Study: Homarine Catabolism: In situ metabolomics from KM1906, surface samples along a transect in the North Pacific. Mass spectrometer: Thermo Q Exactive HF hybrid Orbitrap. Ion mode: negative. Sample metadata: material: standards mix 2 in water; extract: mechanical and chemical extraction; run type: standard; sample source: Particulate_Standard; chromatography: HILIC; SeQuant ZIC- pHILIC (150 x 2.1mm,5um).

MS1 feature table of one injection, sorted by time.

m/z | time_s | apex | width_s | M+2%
72.008 | 81 | 6.7e4 | 24 | -
112.998 | 82 | 5.9e4 | 19 | -
311.169 | 83 | 3.6e5 | 31 | -
297.153 | 83 | 2.5e5 | 10 | -
435.958 | 83 | 1.7e5 | 10 | -
265.157 | 83 | 6.3e4 | 23 | -
74.990 | 84 | 6.3e4 | 11 | -
447.134 | 85 | 2.5e5 | 9 | -
61.998 | 85 | 1.7e5 | 116 | -
165.040 | 85 | 9.5e4 | 10 | -
129.018 | 85 | 5.6e4 | 8 | -
265.148 | 86 | 1.2e5 | 16 | -
136.051 | 86 | 1.1e5 | 9 | -
130.040 | 86 | 9.8e4 | 13 | -
312.172 | 86 | 9.0e4 | 15 | -
114.019 | 86 | 7.9e4 | 8 | -
326.188 | 87 | 7.5e4 | 21 | -
61.017 | 88 | 2.4e5 | 13 | -
215.009 | 88 | 6.2e4 | 11 | -
545.234 | 89 | 2.9e5 | 7 | -
141.000 | 89 | 2.3e5 | 6 | -
263.939 | 89 | 2.2e5 | 6 | -
265.937 | 89 | 1.9e5 | 6 | -
325.184 | 89 | 2.7e5 | 141 | -
298.914 | 89 | 8.7e4 | 13 | -
608.229 | 89 | 6.9e4 | 7 | -
248.080 | 90 | 1.9e5 | 8 | -
503.224 | 90 | 1.4e5 | 9 | -
245.012 | 90 | 7.8e4 | 5 | -
143.070 | 90 | 7.0e4 | 4 | -
350.861 | 90 | 6.0e4 | 11 | -
241.072 | 90 | 4.9e4 | 9 | -
61.017 | 91 | 1.2e5 | 15 | -
305.093 | 91 | 1.0e5 | 6 | -
479.172 | 91 | 8.2e4 | 14 | -
212.240 | 91 | 6.0e4 | 10 | -
283.630 | 91 | 6.0e4 | 12 | -
301.160 | 91 | 4.6e4 | 8 | -
561.229 | 92 | 8.2e4 | 10 | -
377.218 | 92 | 7.7e4 | 7 | -
305.082 | 92 | 5.9e4 | 7 | -
377.114 | 92 | 5.6e4 | 8 | -
211.911 | 93 | 1.2e5 | 11 | -
99.019 | 93 | 7.2e4 | 6 | -
111.055 | 93 | 5.7e4 | 10 | -
134.972 | 93 | 5.3e4 | 19 | -
374.166 | 94 | 1.9e5 | 9 | -
229.144 | 94 | 1.6e5 | 8 | -
168.049 | 94 | 1.1e5 | 67 | -
227.129 | 94 | 1.1e5 | 9 | -
249.970 | 94 | 6.3e4 | 5 | -
339.904 | 94 | 6.0e4 | 19 | -
99.044 | 94 | 5.8e4 | 11 | -
192.911 | 94 | 5.5e4 | 11 | -
442.156 | 95 | 2.8e5 | 13 | -
337.906 | 95 | 1.8e5 | 19 | -
148.952 | 95 | 1.7e5 | 7 | -
151.039 | 95 | 9.7e4 | 28 | -
158.126 | 95 | 6.8e4 | 14 | -
261.134 | 96 | 3.2e5 | 7 | -
337.331 | 96 | 7.8e4 | 50 | -
317.124 | 96 | 7.0e4 | 6 | -
474.145 | 96 | 5.5e4 | 6 | -
460.167 | 97 | 1.2e5 | 13 | -
253.144 | 97 | 6.0e4 | 11 | -
219.175 | 97 | 5.4e4 | 7 | -
109.040 | 98 | 3.6e5 | 4 | -
91.029 | 98 | 3.3e5 | 5 | -
121.051 | 98 | 2.8e5 | 5 | -
120.056 | 98 | 2.6e5 | 7 | -
134.035 | 98 | 1.6e5 | 14 | -
171.066 | 98 | 1.6e5 | 14 | -
157.051 | 98 | 1.4e5 | 12 | -
269.249 | 98 | 9.3e4 | 77 | -
155.107 | 98 | 9.0e4 | 8 | -
358.881 | 98 | 6.3e4 | 9 | -
82.960 | 98 | 5.3e4 | 10 | -
474.286 | 99 | 1.0e5 | 38 | -
258.135 | 100 | 2.7e5 | 7 | -
350.114 | 100 | 2.3e5 | 8 | -
373.083 | 100 | 8.7e4 | 6 | -
347.104 | 100 | 8.6e4 | 6 | -
273.883 | 100 | 6.7e4 | 17 | -
331.109 | 100 | 6.3e4 | 10 | -
418.157 | 100 | 6.3e4 | 9 | -
196.903 | 100 | 5.1e4 | 12 | -
161.081 | 101 | 2.1e5 | 8 | -
123.940 | 101 | 4.6e4 | 13 | -
208.934 | 102 | 1.4e5 | 70 | -
145.050 | 103 | 2.8e5 | 6 | -
136.947 | 103 | 1.2e5 | 29 | -
215.128 | 103 | 1.1e5 | 11 | -
315.109 | 103 | 7.3e4 | 8 | -
215.082 | 103 | 7.3e4 | 6 | -
107.013 | 103 | 7.7e4 | 6 | -
275.092 | 103 | 5.2e4 | 4 | -
109.040 | 104 | 4.2e5 | 7 | -
217.108 | 104 | 4.1e5 | 6 | -
82.040 | 104 | 2.5e5 | 6 | -
68.013 | 104 | 1.7e5 | 6 | -
82.029 | 104 | 1.6e5 | 6 | -
148.051 | 104 | 1.3e5 | 6 | -
197.118 | 104 | 1.2e5 | 10 | -
105.045 | 104 | 1.2e5 | 6 | -
301.098 | 104 | 1.1e5 | 21 | -
78.918 | 104 | 1.1e5 | 11 | -
163.061 | 104 | 6.9e4 | 6 | -
88.003 | 104 | 6.7e4 | 13 | -
165.018 | 104 | 6.1e4 | 17 | -
368.081 | 105 | 2.6e5 | 11 | -
177.091 | 105 | 2.2e5 | 8 | -
131.070 | 105 | 1.6e5 | 6 | -
187.061 | 105 | 1.1e5 | 8 | -
389.114 | 105 | 7.6e4 | 7 | -
189.076 | 105 | 6.7e4 | 10 | -
210.931 | 105 | 5.8e4 | 8 | -
227.125 | 106 | 9.6e4 | 16 | -
107.024 | 106 | 9.4e4 | 10 | -
240.043 | 107 | 2.4e5 | 6 | -
317.093 | 107 | 2.1e5 | 17 | -
202.050 | 107 | 1.7e5 | 12 | -
187.097 | 107 | 1.2e5 | 33 | -
204.066 | 107 | 1.1e5 | 7 | -
432.172 | 107 | 1.0e5 | 18 | -
245.109 | 107 | 9.9e4 | 15 | -
309.088 | 107 | 9.6e4 | 7 | -
242.040 | 107 | 9.6e4 | 7 | -
173.081 | 107 | 8.3e4 | 14 | -
63.961 | 107 | 6.1e4 | 11 | -
227.057 | 107 | 5.1e4 | 8 | -
244.119 | 108 | 3.1e5 | 6 | -
147.065 | 108 | 3.0e5 | 6 | -
492.157 | 108 | 7.8e4 | 9 | -
141.937 | 108 | 6.2e4 | 8 | -
288.145 | 108 | 5.8e4 | 5 | -
242.176 | 109 | 2.2e5 | 39 | -
212.016 | 109 | 1.1e5 | 15 | -
184.937 | 109 | 7.1e4 | 6 | -
207.011 | 110 | 2.1e5 | 6 | -
303.114 | 110 | 1.7e5 | 11 | -
138.940 | 110 | 7.6e4 | 37 | -
283.630 | 110 | 5.2e4 | 13 | -
319.109 | 111 | 1.1e5 | 7 | -
168.049 | 111 | 1.0e5 | 24 | -
326.188 | 111 | 6.1e4 | 16 | -
276.932 | 111 | 5.2e4 | 7 | -
112.998 | 111 | 4.7e4 | 5 | -
341.093 | 112 | 9.2e4 | 9 | -
229.108 | 112 | 7.3e4 | 8 | -
169.086 | 112 | 5.2e4 | 10 | -
114.935 | 113 | 3.2e5 | 126 | -
213.113 | 113 | 2.9e5 | 7 | -
68.994 | 113 | 2.1e5 | 5 | -
374.928 | 113 | 1.5e5 | 5 | -
131.034 | 113 | 1.4e5 | 7 | -
117.055 | 113 | 9.6e4 | 12 | -
299.083 | 113 | 8.9e4 | 19 | -
127.075 | 113 | 6.1e4 | 9 | -
186.055 | 114 | 1.7e5 | 13 | -
102.055 | 114 | 1.5e5 | 237 | -
171.102 | 114 | 1.1e5 | 19 | -
203.092 | 115 | 2.3e5 | 6 | -
227.057 | 115 | 6.7e4 | 9 | -
127.039 | 115 | 6.3e4 | 5 | -
159.065 | 116 | 3.4e5 | 5 | -
300.037 | 116 | 1.1e5 | 7 | -
287.077 | 117 | 1.9e5 | 7 | -
211.912 | 117 | 9.8e4 | 10 | -
227.118 | 117 | 9.5e4 | 17 | -
188.092 | 117 | 6.1e4 | 17 | -
174.055 | 118 | 4.3e5 | 8 | -
199.007 | 118 | 2.1e5 | 8 | -
354.065 | 118 | 1.4e5 | 18 | -
339.904 | 118 | 7.9e4 | 10 | -
214.081 | 119 | 3.7e5 | 6 | -
284.006 | 119 | 3.2e5 | 7 | -
162.950 | 119 | 2.0e5 | 5 | -
142.963 | 119 | 1.0e5 | 6 | -
521.969 | 120 | 2.1e5 | 7 | -
83.013 | 120 | 1.9e5 | 7 | -
238.127 | 120 | 8.6e4 | 23 | -
118.040 | 120 | 8.5e4 | 9 | -
215.009 | 120 | 7.4e4 | 20 | -
118.917 | 120 | 7.3e4 | 12 | -
95.024 | 120 | 5.5e4 | 6 | -
138.019 | 121 | 1.8e5 | 11 | -
149.060 | 121 | 1.3e5 | 5 | -
146.024 | 122 | 3.1e5 | 9 | -
221.185 | 122 | 1.6e5 | 6 | -
82.960 | 122 | 5.3e4 | 16 | -
271.088 | 123 | 2.4e5 | 7 | -
128.034 | 123 | 6.7e4 | 4 | -
79.956 | 124 | 6.9e4 | 5 | -
193.086 | 125 | 1.8e5 | 8 | -
164.034 | 125 | 1.6e5 | 6 | -
234.041 | 125 | 1.5e5 | 7 | -
173.081 | 125 | 1.1e5 | 14 | -
298.914 | 125 | 7.7e4 | 22 | -
359.104 | 125 | 7.0e4 | 9 | -
157.050 | 125 | 6.2e4 | 8 | -
141.000 | 125 | 2.8e5 | 40 | -
61.017 | 125 | 1.2e5 | 13 | -
326.188 | 125 | 6.9e4 | 6 | -
249.970 | 125 | 6.3e4 | 13 | -
229.071 | 126 | 2.5e5 | 6 | -
117.928 | 126 | 1.2e5 | 72 | -
164.071 | 126 | 7.7e4 | 5 | -
184.937 | 126 | 5.8e4 | 7 | -
113.060 | 126 | 5.7e4 | 17 | -
123.944 | 126 | 5.1e4 | 4 | -
271.082 | 127 | 2.0e5 | 6 | -
190.050 | 127 | 7.9e4 | 6 | -
210.931 | 127 | 6.4e4 | 6 | -
212.018 | 128 | 1.5e5 | 26 | -
80.916 | 128 | 1.0e5 | 9 | -
78.918 | 128 | 9.6e4 | 11 | -
292.891 | 128 | 6.2e4 | 9 | -
345.088 | 129 | 1.8e5 | 7 | -
146.060 | 129 | 1.2e5 | 7 | -
221.154 | 129 | 9.6e4 | 60 | -
87.008 | 130 | 7.4e4 | 8 | -
109.040 | 131 | 3.7e5 | 6 | -
91.029 | 131 | 2.8e5 | 6 | -
149.000 | 131 | 2.0e5 | 6 | -
134.035 | 131 | 1.6e5 | 8 | -
68.013 | 131 | 1.2e5 | 9 | -
292.192 | 131 | 6.8e4 | 9 | -
91.021 | 132 | 4.1e5 | 19 | -
71.013 | 132 | 2.4e5 | 5 | -
157.086 | 132 | 1.1e5 | 15 | -
162.055 | 133 | 2.7e5 | 6 | -
277.068 | 133 | 2.7e5 | 5 | -
112.998 | 133 | 8.3e4 | 12 | -
151.039 | 133 | 7.0e4 | 29 | -
143.070 | 134 | 3.5e5 | 4 | -
334.114 | 134 | 2.3e5 | 5 | -
159.066 | 134 | 1.8e5 | 8 | -
119.034 | 134 | 1.4e5 | 6 | -
123.044 | 134 | 1.3e5 | 7 | -
100.039 | 134 | 8.6e4 | 30 | -
129.018 | 134 | 8.4e4 | 12 | -
303.114 | 135 | 4.2e5 | 4 | -
269.971 | 135 | 3.2e5 | 3 | -
96.959 | 135 | 3.1e5 | 38 | -
117.018 | 135 | 2.7e5 | 8 | -
172.040 | 135 | 2.4e5 | 3 | -
129.055 | 135 | 2.0e5 | 15 | -
116.049 | 135 | 1.4e5 | 4 | -
205.071 | 135 | 1.4e5 | 10 | -
141.055 | 135 | 1.0e5 | 4 | -
123.990 | 135 | 9.2e4 | 7 | -
123.945 | 135 | 9.2e4 | 16 | -
127.075 | 135 | 9.2e4 | 10 | -
99.044 | 135 | 8.2e4 | 18 | -
240.100 | 136 | 3.7e5 | 7 | -
188.035 | 136 | 3.5e5 | 4 | -
226.106 | 136 | 3.4e5 | 4 | -
243.160 | 136 | 2.6e5 | 3 | -
274.990 | 136 | 2.6e5 | 4 | -
242.097 | 136 | 1.6e5 | 4 | -
167.057 | 136 | 1.3e5 | 8 | -
95.975 | 136 | 1.5e5 | 30 | -
174.954 | 137 | 1.3e5 | 16 | -
211.911 | 137 | 1.0e5 | 33 | -
88.987 | 137 | 7.5e4 | 6 | -
164.035 | 137 | 7.4e4 | 8 | -
313.931 | 138 | 7.3e4 | 8 | -
332.059 | 139 | 1.0e5 | 9 | -
179.997 | 140 | 2.5e5 | 17 | -
359.078 | 140 | 1.9e5 | 6 | -
173.957 | 140 | 1.4e5 | 23 | -
380.065 | 140 | 1.3e5 | 16 | -
363.042 | 140 | 1.1e5 | 6 | -
184.937 | 140 | 1.1e5 | 12 | -
318.064 | 140 | 1.0e5 | 11 | -
125.899 | 140 | 8.8e4 | 23 | -
478.033 | 140 | 8.7e4 | 8 | -
286.021 | 140 | 6.5e4 | 10 | -
194.939 | 141 | 1.3e5 | 9 | -
111.044 | 141 | 7.2e4 | 8 | -
63.999 | 142 | 1.0e5 | 76 | -
342.088 | 142 | 8.0e4 | 22 | -
292.891 | 142 | 7.9e4 | 6 | -
68.013 | 143 | 1.2e5 | 16 | -
123.055 | 143 | 1.1e5 | 24 | -
310.902 | 144 | 5.8e4 | 8 | -
100.984 | 145 | 2.3e5 | 169 | -
109.040 | 146 | 3.4e5 | 15 | -
91.029 | 146 | 3.0e5 | 6 | -
92.024 | 146 | 2.4e5 | 6 | -
123.901 | 146 | 1.8e5 | 21 | -
120.056 | 146 | 1.5e5 | 12 | -
105.045 | 146 | 1.4e5 | 9 | -
136.051 | 146 | 1.2e5 | 13 | -
150.066 | 146 | 1.1e5 | 13 | -
65.997 | 146 | 1.0e5 | 16 | -
130.040 | 146 | 9.4e4 | 8 | -
81.045 | 146 | 8.6e4 | 12 | -
337.906 | 146 | 2.5e5 | 29 | -
297.977 | 146 | 1.6e5 | 20 | -
339.904 | 146 | 1.5e5 | 20 | -
328.144 | 147 | 3.9e5 | 13 | -
420.102 | 147 | 2.7e5 | 19 | -
116.933 | 147 | 2.4e5 | 25 | -
163.004 | 147 | 9.1e4 | 17 | -
201.112 | 147 | 7.7e4 | 8 | -
334.100 | 147 | 7.6e4 | 16 | -
124.010 | 148 | 2.4e5 | 19 | -
63.961 | 148 | 5.9e4 | 8 | -
87.008 | 148 | 5.6e4 | 10 | -
170.996 | 150 | 1.4e5 | 4 | -
376.951 | 150 | 1.3e5 | 21 | -
432.117 | 150 | 8.5e4 | 8 | -
81.952 | 150 | 8.1e4 | 25 | -
215.009 | 150 | 6.3e4 | 17 | -
61.017 | 151 | 2.2e5 | 10 | -
65.013 | 151 | 5.6e4 | 7 | -
269.013 | 152 | 2.5e5 | 19 | -
169.013 | 152 | 8.1e4 | 10 | -
478.928 | 152 | 7.4e4 | 24 | -
269.249 | 152 | 7.4e4 | 7 | -
318.959 | 152 | 5.9e4 | 8 | -
72.008 | 152 | 4.9e4 | 13 | -
61.001 | 153 | 1.5e5 | 10 | -
298.974 | 155 | 1.9e5 | 29 | -
369.301 | 156 | 5.9e4 | 5 | -
400.951 | 156 | 7.8e4 | 14 | -
88.039 | 156 | 5.9e4 | 9 | -
171.102 | 157 | 6.5e4 | 10 | -
185.154 | 157 | 5.2e4 | 6 | -
318.064 | 158 | 7.6e4 | 12 | -
337.330 | 158 | 5.8e4 | 5 | -
132.037 | 158 | 5.8e4 | 12 | -
241.217 | 159 | 7.3e4 | 11 | -
121.040 | 160 | 2.1e5 | 22 | -
157.050 | 160 | 1.5e5 | 21 | -
452.932 | 160 | 1.2e5 | 27 | -
227.111 | 160 | 9.8e4 | 13 | -
151.039 | 160 | 6.7e4 | 16 | -
135.035 | 161 | 7.3e4 | 7 | -
122.966 | 161 | 5.0e4 | 15 | -
61.115 | 163 | 1.9e5 | 5 | -
111.936 | 163 | 9.8e4 | 15 | -
211.277 | 164 | 1.7e5 | 5 | -
212.019 | 164 | 1.2e5 | 9 | -
111.044 | 164 | 8.1e4 | 8 | -
202.050 | 165 | 2.5e5 | 35 | -
68.013 | 165 | 7.7e4 | 5 | -
141.000 | 166 | 2.3e5 | 26 | -
61.001 | 166 | 2.2e5 | 8 | -
249.970 | 166 | 7.1e4 | 15 | -
312.172 | 166 | 6.0e4 | 7 | -
122.024 | 166 | 1.9e5 | 4 | -
88.039 | 166 | 9.3e4 | 31 | -
87.008 | 166 | 6.7e4 | 19 | -
248.080 | 167 | 9.1e4 | 24 | -
163.004 | 167 | 7.0e4 | 11 | -
238.127 | 167 | 5.9e4 | 15 | -
227.107 | 169 | 1.2e5 | 38 | -
125.899 | 169 | 7.7e4 | 34 | -
61.998 | 170 | 1.8e5 | 57 | -
126.038 | 171 | 1.7e5 | 6 | -
63.961 | 171 | 6.9e4 | 26 | -
157.086 | 171 | 5.6e4 | 10 | -
134.972 | 171 | 5.1e4 | 15 | -
61.001 | 172 | 3.2e5 | 106 | -
208.934 | 172 | 8.3e4 | 23 | -
339.904 | 172 | 7.9e4 | 12 | -
133.991 | 173 | 7.3e4 | 16 | -
313.931 | 174 | 9.5e4 | 16 | -
265.157 | 174 | 7.1e4 | 18 | -
127.039 | 174 | 7.1e4 | 5 | -
111.044 | 174 | 6.9e4 | 25 | -
283.630 | 174 | 6.6e4 | 42 | -
135.035 | 175 | 8.3e4 | 14 | -
298.913 | 175 | 6.3e4 | 13 | -
91.029 | 176 | 3.7e5 | 4 | -
82.040 | 176 | 3.4e5 | 5 | -
132.056 | 176 | 2.7e5 | 5 | -
68.013 | 176 | 2.5e5 | 5 | -
92.024 | 176 | 2.4e5 | 5 | -
82.029 | 176 | 2.3e5 | 5 | -
145.051 | 176 | 2.3e5 | 5 | -
65.013 | 176 | 1.7e5 | 6 | -
120.056 | 176 | 1.4e5 | 7 | -
65.997 | 176 | 1.4e5 | 8 | -
123.055 | 176 | 1.3e5 | 15 | -
163.061 | 176 | 1.2e5 | 7 | -
121.051 | 176 | 1.1e5 | 5 | -
95.024 | 176 | 9.7e4 | 5 | -
198.954 | 176 | 9.4e4 | 21 | -
114.018 | 176 | 7.3e4 | 19 | -
138.066 | 176 | 7.2e4 | 6 | -
159.066 | 176 | 5.1e4 | 5 | -
88.047 | 176 | 5.0e4 | 19 | -
100.039 | 176 | 4.9e4 | 7 | -
114.935 | 177 | 3.4e5 | 20 | -
126.038 | 178 | 2.3e5 | 13 | -
227.111 | 178 | 8.0e4 | 13 | -
104.042 | 178 | 5.2e4 | 8 | -
